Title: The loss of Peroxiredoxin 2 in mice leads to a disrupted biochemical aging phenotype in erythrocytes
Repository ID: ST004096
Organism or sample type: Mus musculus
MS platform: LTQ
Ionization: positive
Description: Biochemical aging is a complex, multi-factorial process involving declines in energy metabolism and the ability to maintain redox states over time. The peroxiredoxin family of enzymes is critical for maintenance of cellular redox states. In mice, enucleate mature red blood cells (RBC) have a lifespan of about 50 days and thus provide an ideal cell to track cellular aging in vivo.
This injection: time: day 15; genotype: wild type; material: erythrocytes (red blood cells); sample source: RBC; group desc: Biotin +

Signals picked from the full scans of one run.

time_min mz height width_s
5.67 722.7 3.0e4 2
5.67 478.0 2.8e4 5
5.67 398.1 2.2e4 3
5.67 829.4 2.2e4 5
5.67 335.3 2.1e4 3
5.67 124.2 2.0e4 15
5.67 493.3 1.8e4 5
5.67 718.5 1.6e4 2
5.67 257.2 1.6e4 8
5.67 740.1 1.5e4 2
5.67 803.5 1.4e4 5
5.67 788.2 1.3e4 4
5.67 510.3 1.3e4 7
5.67 491.4 1.3e4 4
5.67 847.7 1.3e4 4
5.67 699.5 1.2e4 3
5.67 233.2 1.2e4 7
5.67 710.5 1.1e4 4
5.67 425.3 1.0e4 6
5.67 918.2 9.7e3 3
5.68 282.3 5.4e4 2
5.68 830.3 2.9e4 2
5.68 501.4 2.4e4 6
5.68 558.1 2.3e4 3
5.68 363.2 2.3e4 6
5.68 722.4 2.2e4 4
5.68 114.2 2.0e4 5
5.68 660.6 1.8e4 4
5.68 652.5 1.7e4 4
5.68 375.3 1.5e4 3
5.68 680.4 1.5e4 7
5.68 424.2 1.5e4 4
5.68 104.2 1.5e4 10
5.68 496.4 1.3e4 3
5.68 866.4 1.2e4 13
5.68 317.3 1.2e4 14
5.68 176.1 1.1e4 25
5.68 267.3 1.1e4 7
5.68 841.8 1.0e4 2
5.68 905.6 8.8e3 2
5.69 356.2 7.2e4 4
5.69 341.7 3.1e4 4
5.69 196.1 2.9e4 20
5.69 361.4 2.8e4 3
5.69 827.3 2.3e4 4
5.69 240.1 2.1e4 4
5.69 853.2 1.6e4 2
5.69 466.3 1.5e4 5
5.69 904.1 1.3e4 5
5.69 569.3 1.2e4 4
5.69 907.8 1.2e4 4
5.69 642.5 1.2e4 4
5.69 488.3 1.1e4 8
5.69 436.6 1.0e4 3
5.69 495.3 9.8e3 2
5.69 248.1 9.7e3 7
5.69 685.3 9.1e3 4
5.69 615.9 9.0e3 3
5.69 766.7 4.1e4 4
5.69 508.4 2.9e4 3
5.69 828.7 2.4e4 2
5.69 676.5 2.4e4 2
5.69 341.3 2.2e4 3
5.69 662.4 2.0e4 5
5.69 245.2 1.8e4 4
5.69 358.2 1.8e4 9
5.69 846.1 1.4e4 4
5.69 170.2 1.3e4 18
5.69 698.5 1.2e4 2
5.69 586.8 1.2e4 5
5.69 264.1 9.4e3 5
5.70 773.4 3.3e4 2
5.70 860.4 2.2e4 2
5.70 255.2 1.9e4 8
5.70 797.6 1.8e4 9
5.70 529.4 1.1e4 8
5.70 249.2 9.0e3 4
5.71 512.0 6.3e4 2
5.71 622.4 6.0e4 2
5.71 340.3 2.1e4 6
5.71 856.1 2.0e4 3
5.71 580.4 1.7e4 3
5.71 287.3 1.5e4 2
5.71 906.0 1.5e4 3
5.71 511.4 1.5e4 3
5.71 543.3 1.4e4 4
5.71 831.3 1.4e4 4
5.71 537.3 1.3e4 2
5.71 461.2 1.3e4 3
5.71 647.9 1.3e4 3
5.71 193.2 1.2e4 5
5.71 903.5 1.0e4 3
5.71 137.1 9.1e3 5
5.71 453.3 5.1e4 4
5.71 763.5 4.8e4 6
5.71 385.4 4.2e4 7
5.71 346.2 3.2e4 2
5.71 320.2 2.5e4 3
5.71 850.4 2.3e4 5
5.71 177.0 2.3e4 7
